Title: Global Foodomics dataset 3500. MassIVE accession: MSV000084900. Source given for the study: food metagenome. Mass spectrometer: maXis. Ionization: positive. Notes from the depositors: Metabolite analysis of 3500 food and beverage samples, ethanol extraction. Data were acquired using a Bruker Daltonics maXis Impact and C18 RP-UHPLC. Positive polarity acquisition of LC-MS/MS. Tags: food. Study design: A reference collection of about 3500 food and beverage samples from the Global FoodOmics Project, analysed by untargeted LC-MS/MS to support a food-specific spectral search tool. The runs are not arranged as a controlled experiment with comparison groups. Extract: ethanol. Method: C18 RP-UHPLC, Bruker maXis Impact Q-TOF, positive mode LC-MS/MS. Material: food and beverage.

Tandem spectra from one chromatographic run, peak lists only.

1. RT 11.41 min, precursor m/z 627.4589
Peak m/z	int
155.1429	39
301.2081	34
327.2513	187
349.2317	78
433.3296	69
455.3138	40
489.3935	68
490.3918	43
493.4259	83
511.3793	83
561.4550	78
624.0363	157
625.0344	48
627.4601	1000

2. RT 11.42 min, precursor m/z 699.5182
Peak m/z	int
291.1929	79
293.2083	37
317.2115	47
318.2093	27
319.2237	49
331.2574	41
383.3158	60
409.3318	30
471.3012	24
561.4449	34
611.4617	40
696.7982	28
697.4876	31
699.5176	1000

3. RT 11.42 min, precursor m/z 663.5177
Peak m/z	int
261.2195	72
321.2359	46
369.3089	70
383.3095	87
409.3232	69
419.2754	69
495.2638	105
551.3330	86
573.4541	90
575.4690	54
607.3849	50
660.5272	54
661.5034	1000
663.5145	651

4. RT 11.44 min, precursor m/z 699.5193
Peak m/z	int
291.1894	78
317.2077	101
319.2231	68
331.2639	60
383.3150	83
443.2773	39
561.4451	38
563.4257	34
611.4650	75
612.4644	34
613.4857	40
628.4678	41
697.4772	36
699.5195	1000

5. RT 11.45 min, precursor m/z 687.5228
Peak m/z	int
259.1718	157
293.2046	47
319.2206	68
321.2300	47
369.3014	85
383.3164	48
405.2590	52
445.2913	55
599.4700	105
601.4769	56
627.4681	64
685.4306	134
685.5054	50
687.5192	1000

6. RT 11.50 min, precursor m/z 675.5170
Peak m/z	int
184.0732	24
263.1620	31
293.2078	81
319.2208	32
321.2405	136
355.2843	76
383.3151	51
475.3341	57
503.3693	34
531.4052	27
559.4341	45
585.4503	29
673.5015	490
675.5172	1000

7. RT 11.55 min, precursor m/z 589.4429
Peak m/z	int
95.0854	22
285.2059	68
299.2227	53
307.1889	31
321.1978	25
395.3163	36
409.3317	36
417.3045	38
479.4083	135
480.4154	53
501.3883	54
587.4705	40
587.5495	70
589.4431	1000

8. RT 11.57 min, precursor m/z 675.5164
Peak m/z	int
293.2062	82
321.2381	129
322.2429	29
355.2830	56
383.3155	41
419.2759	22
447.3074	77
448.3107	24
449.3224	20
559.4332	40
587.4662	76
588.4713	27
673.5002	68
675.5170	1000

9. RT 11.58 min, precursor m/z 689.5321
Peak m/z	int
287.2030	70
307.2227	27
309.2037	34
319.2238	51
355.2845	37
383.3134	36
433.2932	29
461.3167	38
599.4703	27
601.4816	44
602.4800	31
686.4424	54
687.5178	513
689.5323	1000

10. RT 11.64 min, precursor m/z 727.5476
Peak m/z	int
173.0752	33
293.2087	75
317.2109	61
321.2416	54
443.2764	34
447.3071	47
577.4483	53
578.4491	38
611.4646	48
637.4791	38
639.5057	35
685.4393	95
725.5353	221
727.5479	1000

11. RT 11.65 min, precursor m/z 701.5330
Peak m/z	int
293.2079	143
294.2117	17
317.2092	13
319.2232	39
383.3135	16
409.3312	38
419.2764	87
420.2798	23
421.2891	12
613.4814	76
614.4852	28
615.4933	17
699.5175	86
701.5335	1000

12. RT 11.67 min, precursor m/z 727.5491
Peak m/z	int
173.0809	55
293.2034	66
317.2115	46
319.2194	38
321.2415	90
407.3166	44
409.3301	69
435.3434	38
447.3090	58
577.4357	47
685.4357	72
725.5349	231
727.5479	1000

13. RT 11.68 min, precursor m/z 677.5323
Peak m/z	int
293.2075	59
295.2258	41
321.2388	63
355.2822	26
381.3042	43
383.3141	84
384.3174	39
409.3311	78
419.2812	38
421.2937	59
587.4647	60
589.4809	65
675.5166	752
677.5325	1000

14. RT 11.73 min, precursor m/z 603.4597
Peak m/z	int
109.1014	26
127.1086	35
265.2533	22
299.2240	91
321.2056	22
327.2525	21
381.2992	23
409.3267	48
437.3630	64
439.3713	26
459.3457	28
465.3949	114
487.3802	56
603.4609	1000

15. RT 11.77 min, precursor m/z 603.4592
Peak m/z	int
99.0788	30
127.1104	66
155.1395	35
299.2201	179
300.2204	45
321.2048	107
383.3091	35
437.3595	47
438.3614	31
459.3442	73
465.3916	101
466.3994	29
487.3812	68
603.4606	1000

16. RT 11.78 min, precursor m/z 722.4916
Peak m/z	int
439.2007	148
495.2652	816
496.2680	234
551.3286	1000
552.3314	340
553.3343	63
607.3909	926
608.3951	414
609.3992	55
663.4555	589
664.4581	328
665.4600	89
685.4373	508
686.4407	127

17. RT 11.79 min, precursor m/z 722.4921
Peak m/z	int
439.2051	195
495.2663	883
496.2692	286
497.2696	59
551.3287	1000
552.3331	404
607.3917	946
608.3953	361
609.3996	93
663.4542	601
664.4575	268
665.4584	57
685.4363	474
686.4427	120

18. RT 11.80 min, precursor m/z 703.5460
Peak m/z	int
273.1875	40
319.2223	150
321.2328	30
383.3132	71
384.3137	34
407.3116	30
445.2873	65
446.2996	36
447.3091	39
613.4769	80
701.5321	1000
703.5477	729

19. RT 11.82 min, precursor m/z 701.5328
Peak m/z	int
118.0849	28
273.1853	36
291.1933	33
319.2196	159
320.2261	23
321.2400	31
383.3134	51
405.2956	27
445.2896	62
447.3099	31
613.4745	93
614.4835	48
615.4784	20
701.5328	1000

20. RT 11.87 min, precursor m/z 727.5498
Peak m/z	int
319.2211	158
321.2329	46
322.2407	37
331.2596	77
407.3122	34
409.3341	66
445.2902	76
639.4943	65
685.4355	322
686.4383	153
687.4527	46
725.5323	65
727.5482	1000

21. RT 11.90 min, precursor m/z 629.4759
Peak m/z	int
109.0988	16
183.1706	19
327.2517	102
328.2564	34
349.2322	77
407.3182	46
429.3003	37
435.3463	27
491.4119	21
513.3911	20
519.4380	89
520.4421	26
541.4217	39
629.4756	1000

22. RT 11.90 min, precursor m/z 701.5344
Peak m/z	int
293.2082	72
319.2234	70
321.2408	45
383.3152	50
384.3188	19
409.3310	33
419.2792	42
445.2953	33
446.2950	22
447.3089	25
613.4799	68
615.4963	38
630.4787	36
701.5341	1000

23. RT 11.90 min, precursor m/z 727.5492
Peak m/z	int
317.2093	81
319.2242	126
321.2376	30
331.2631	25
409.3320	60
445.2914	52
447.3129	48
471.3030	28
611.4579	53
639.4947	38
685.4373	250
686.4397	88
687.4506	28
727.5489	1000

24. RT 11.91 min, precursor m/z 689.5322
Peak m/z	int
307.2221	41
321.2362	93
322.2414	46
369.3022	51
411.3460	49
447.3061	65
496.4445	43
601.4791	56
686.4363	260
686.8091	65
687.1422	107
687.4419	97
687.5225	102
689.5326	1000

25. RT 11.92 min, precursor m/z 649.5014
Peak m/z	int
155.0661	106
299.2211	59
327.2527	36
355.2878	62
393.2619	86
394.2663	23
421.2894	39
449.3239	41
495.4394	152
496.4429	41
497.4450	22
517.4252	128
647.4894	45
649.5013	1000

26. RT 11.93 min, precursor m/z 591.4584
Peak m/z	int
299.2220	42
309.3260	153
310.3092	1000
311.3122	167
321.1978	42
327.2499	60
327.3360	414
328.3441	65
349.2344	46
397.3298	59
453.3954	113
475.3777	50
589.4385	100
591.4603	824

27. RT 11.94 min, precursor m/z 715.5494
Peak m/z	int
319.2229	118
473.3231	61
573.4881	51
627.5032	65
649.5095	175
650.4996	62
713.5234	56
715.5469	1000

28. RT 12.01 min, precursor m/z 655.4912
Peak m/z	int
355.2818	154
377.2635	62
405.2977	77
427.2820	65
545.4568	86
546.4589	58
567.4310	46
589.4848	54
655.4920	1000

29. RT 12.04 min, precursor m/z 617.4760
Peak m/z	int
313.2334	55
349.2366	49
477.9864	58
479.4083	54
540.0041	160
615.4953	387
615.5832	300
617.4747	1000

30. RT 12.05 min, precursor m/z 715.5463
Peak m/z	int
281.1771	75
309.2050	58
319.2254	139
628.4940	55
649.5096	95
715.5492	1000

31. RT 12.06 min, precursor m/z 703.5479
Peak m/z	int
293.2083	77
319.2210	63
321.2385	116
322.2437	29
383.3140	52
445.2880	29
475.3382	47
503.3702	20
531.3984	29
587.4625	49
588.4715	20
589.4673	21
701.5340	436
703.5477	1000

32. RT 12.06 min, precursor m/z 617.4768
Peak m/z	int
313.2326	73
475.9917	64
477.9891	66
479.4070	86
540.0071	97
558.0182	55
615.4972	822
615.5786	177
617.4746	1000

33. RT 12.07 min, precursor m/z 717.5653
Peak m/z	int
281.1703	72
309.2025	97
319.2217	48
321.2435	42
435.3019	41
649.5045	68
715.5476	478
717.5615	1000

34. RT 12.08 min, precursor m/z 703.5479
Peak m/z	int
99.0801	19
209.1145	19
293.2079	68
321.2390	66
383.3166	42
411.3379	38
447.3122	42
475.3380	39
503.3716	31
559.4315	20
587.4606	51
588.4722	20
701.5329	207
703.5482	1000

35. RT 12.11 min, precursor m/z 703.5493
Peak m/z	int
293.2062	99
294.2107	16
321.2370	85
323.2525	19
383.3176	29
411.3429	45
447.3088	72
448.3035	16
475.3338	16
587.4663	58
588.4669	27
615.4917	18
701.5317	120
703.5488	1000

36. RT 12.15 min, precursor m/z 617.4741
Peak m/z	int
97.1004	24
264.2664	159
282.2803	40
313.2374	49
327.2481	26
353.2626	40
369.3003	38
375.2513	31
507.4398	83
529.4246	28
539.9968	46
615.4976	101
615.5833	61
617.4741	1000

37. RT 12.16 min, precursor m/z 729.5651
Peak m/z	int
293.2075	59
319.2236	18
321.2380	88
409.3311	26
437.3618	20
447.3069	87
448.3124	28
613.4832	35
641.5111	43
642.5099	15
685.4364	26
686.4356	15
727.5491	89
729.5640	1000

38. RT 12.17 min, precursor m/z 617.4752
Peak m/z	int
252.2752	39
264.2658	324
265.2715	63
282.2763	41
313.2384	86
327.2485	41
507.4404	49
540.0205	61
558.0221	36
615.4991	132
615.5829	149
617.4742	1000

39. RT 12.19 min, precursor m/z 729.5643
Peak m/z	int
293.2077	40
319.2242	36
321.2378	92
322.2437	15
409.3291	23
437.3607	15
447.3087	68
448.3103	21
613.4777	22
641.5111	48
642.5175	27
685.4368	17
727.5521	51
729.5648	1000

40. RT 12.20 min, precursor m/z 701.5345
Peak m/z	int
293.2067	670
321.2381	1000
323.2524	214
383.3136	634
384.3235	171
411.3445	458
419.2722	224
447.3082	386
449.3229	338
587.4642	224
589.4852	200
615.4971	469
616.5027	214
701.5319	828

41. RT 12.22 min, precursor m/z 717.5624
Peak m/z	int
335.2545	73
383.3128	63
461.3210	69
627.4999	32
629.5086	46
630.5091	37
715.5500	228
717.5629	1000

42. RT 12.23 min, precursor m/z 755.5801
Peak m/z	int
319.2226	85
437.3597	42
473.3338	29
583.4398	34
605.4725	57
639.5018	50
640.4981	29
753.5724	166
755.5801	1000

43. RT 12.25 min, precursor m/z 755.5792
Peak m/z	int
319.2236	120
320.2229	35
321.2344	23
437.3587	25
451.3363	23
473.3244	71
605.4782	54
639.4998	62
640.4984	29
753.5652	151
755.5815	1000

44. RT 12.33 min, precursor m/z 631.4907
Peak m/z	int
127.1096	66
327.2526	127
349.2383	61
355.2856	39
383.3086	57
437.3609	86
465.3952	143
493.4247	48
631.4912	1000

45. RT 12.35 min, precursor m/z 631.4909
Peak m/z	int
127.1086	32
155.1406	24
327.2509	163
349.2292	38
350.2380	38
437.3602	48
459.3471	54
465.3892	33
466.4046	33
487.3716	60
493.4249	65
494.4373	28
515.4045	34
631.4916	1000

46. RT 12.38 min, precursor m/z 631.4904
Peak m/z	int
99.0793	18
121.0985	17
155.1411	18
327.2495	99
328.2557	34
349.2336	45
437.3634	71
459.3471	34
460.3372	17
465.3940	20
493.4277	102
494.4299	26
515.4059	39
631.4910	1000

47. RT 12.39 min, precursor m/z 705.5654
Peak m/z	int
239.2343	42
295.2199	46
323.2574	52
383.3091	47
409.3289	63
411.3428	67
449.3266	48
450.3248	37
575.5065	39
617.5121	42
703.5477	287
705.5643	1000

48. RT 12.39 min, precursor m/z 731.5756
Peak m/z	int
293.2007	25
319.2185	62
320.2234	31
321.2314	70
322.2461	23
409.3273	26
411.3517	31
445.2805	28
447.3079	28
475.3381	22
641.5077	26
643.5488	22
729.5626	645
731.5795	1000

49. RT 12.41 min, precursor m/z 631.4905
Peak m/z	int
155.1435	31
327.2495	117
328.2519	33
349.2318	57
381.2943	18
437.3618	73
438.3690	22
439.3763	20
459.3476	34
487.3778	19
493.4243	112
494.4243	28
515.4064	56
631.4913	1000

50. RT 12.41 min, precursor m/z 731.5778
Peak m/z	int
293.2102	46
319.2196	89
320.2311	33
321.2393	71
411.3439	58
412.3522	32
475.3436	34
613.4781	48
729.5639	774
731.5818	1000

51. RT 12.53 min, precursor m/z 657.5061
Peak m/z	int
121.1011	33
211.2020	31
353.2683	62
355.2833	64
356.2899	22
375.2413	19
377.2647	50
407.3189	45
408.3157	21
429.2954	30
547.4774	63
548.4688	32
569.4569	58
657.5065	1000

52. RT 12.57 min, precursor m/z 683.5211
Peak m/z	int
381.2998	60
383.3239	69
574.4836	63
617.5179	113
681.5753	119
683.5259	1000

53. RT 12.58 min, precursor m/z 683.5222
Peak m/z	int
381.3023	82
383.3142	124
405.2838	42
433.3352	61
455.3113	42
521.4579	39
545.4592	90
567.4382	53
573.4821	44
617.5090	222
618.5073	60
681.5649	133
683.5225	1000

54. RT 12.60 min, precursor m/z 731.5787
Peak m/z	int
319.2226	51
321.2386	62
643.5242	44
729.5624	931
731.5766	1000

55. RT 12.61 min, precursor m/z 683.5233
Peak m/z	int
381.3058	45
383.3154	65
384.3211	53
433.3408	57
617.5134	118
618.5172	71
681.5604	98
683.5243	1000

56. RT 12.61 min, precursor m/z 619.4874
Peak m/z	int
155.1402	132
327.2543	211
355.2836	131
455.9829	112
475.9950	94
477.9818	157
481.4253	138
503.3990	86
540.0056	546
558.0194	118
617.5085	156
619.4921	1000

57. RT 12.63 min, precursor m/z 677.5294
Peak m/z	int
155.0642	93
327.2520	90
355.2827	88
421.2910	84
523.4688	234
524.4714	77
545.4550	121
546.4547	76
675.5186	76
677.5328	1000

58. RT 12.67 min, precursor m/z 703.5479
Peak m/z	int
155.0659	58
328.2688	31
381.3076	37
421.2918	115
475.3366	44
549.4875	113
550.4824	40
571.4684	128
572.4726	57
577.5155	54
599.4986	66
701.5350	203
703.5460	1000

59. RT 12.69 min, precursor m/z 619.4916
Peak m/z	int
355.2838	95
391.2727	41
425.3585	67
453.3909	104
475.9938	43
477.9874	95
509.4516	41
540.0084	190
558.0127	86
617.4541	43
617.5080	144
619.4920	1000

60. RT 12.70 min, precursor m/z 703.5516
Peak m/z	int
125.0186	53
155.0704	56
211.1996	64
327.2526	81
419.2744	55
421.2938	64
549.4926	118
571.4628	85
572.4728	67
577.5258	62
599.5020	132
600.4977	73
701.5319	480
703.5456	1000

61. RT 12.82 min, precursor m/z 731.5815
Peak m/z	int
293.2071	71
295.2211	32
321.2398	201
322.2405	36
323.2518	31
411.3476	49
475.3392	64
476.3368	40
503.3655	40
559.4449	47
560.4420	40
615.5040	38
729.5696	220
731.5794	1000

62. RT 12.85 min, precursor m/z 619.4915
Peak m/z	int
327.2493	26
341.2653	33
355.2827	112
363.2461	32
369.3000	73
377.2667	57
477.9860	35
509.4540	93
510.4563	29
531.4437	39
540.0067	96
558.0134	33
617.5138	50
619.4912	1000

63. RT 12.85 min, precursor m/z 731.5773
Peak m/z	int
293.2049	52
295.2180	30
321.2400	53
322.2389	30
411.3398	33
433.3286	31
437.3660	27
439.3681	26
447.3052	32
475.3535	29
477.3503	41
615.5040	35
729.5640	281
731.5805	1000

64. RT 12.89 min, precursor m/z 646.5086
Peak m/z	int
341.2676	80
355.2815	154
356.2843	65
377.2634	72
381.2985	61
409.3345	64
417.3087	56
535.4758	283
536.4727	76
557.4542	163
558.4570	53
643.5256	114
644.5230	61
646.5117	1000

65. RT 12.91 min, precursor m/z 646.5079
Peak m/z	int
341.2607	161
355.2802	109
369.3008	83
377.2657	102
395.3089	95
535.4688	229
536.4669	110
557.4607	154
643.5240	107
644.5263	86
646.5119	1000

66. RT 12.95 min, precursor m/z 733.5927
Peak m/z	int
293.2077	34
321.2376	105
322.2341	26
323.2522	46
411.3437	51
447.3063	31
475.3406	36
477.3502	25
505.3829	29
561.4450	28
618.5176	24
730.5634	73
731.5789	748
733.5960	1000

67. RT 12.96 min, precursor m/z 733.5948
Peak m/z	int
295.2267	17
321.2390	33
323.2577	57
411.3433	28
437.3664	23
439.3760	34
449.3158	15
475.3396	16
477.3520	15
589.4777	18
617.5201	16
730.5668	44
731.5784	415
733.5946	1000

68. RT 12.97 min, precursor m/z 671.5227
Peak m/z	int
369.2941	79
370.2903	39
391.2782	73
407.3118	51
429.2971	70
561.4845	107
583.4678	52
671.5232	1000

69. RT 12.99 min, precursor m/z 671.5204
Peak m/z	int
369.2978	71
391.2795	57
407.3101	52
561.4885	93
583.4551	41
671.5198	1000

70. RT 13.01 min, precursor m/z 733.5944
Peak m/z	int
265.1756	18
321.2383	60
323.2558	57
324.2592	17
383.3097	16
411.3446	25
433.3283	25
475.3397	20
477.3564	24
505.3865	28
647.4988	20
730.5701	35
731.5790	325
733.5948	1000

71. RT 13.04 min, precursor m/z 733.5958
Peak m/z	int
321.2387	47
323.2509	26
411.3468	51
433.3289	32
437.3572	18
440.3734	18
477.3541	45
505.3836	21
589.4808	24
617.5104	28
618.5064	18
730.5748	28
731.5791	283
733.5958	1000

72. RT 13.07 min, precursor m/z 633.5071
Peak m/z	int
95.0823	35
155.1415	53
211.2044	37
355.2812	35
355.3120	35
377.2685	46
383.3137	75
405.2953	46
411.3406	41
439.3790	124
440.3839	50
461.3597	73
631.5281	56
633.5071	1000
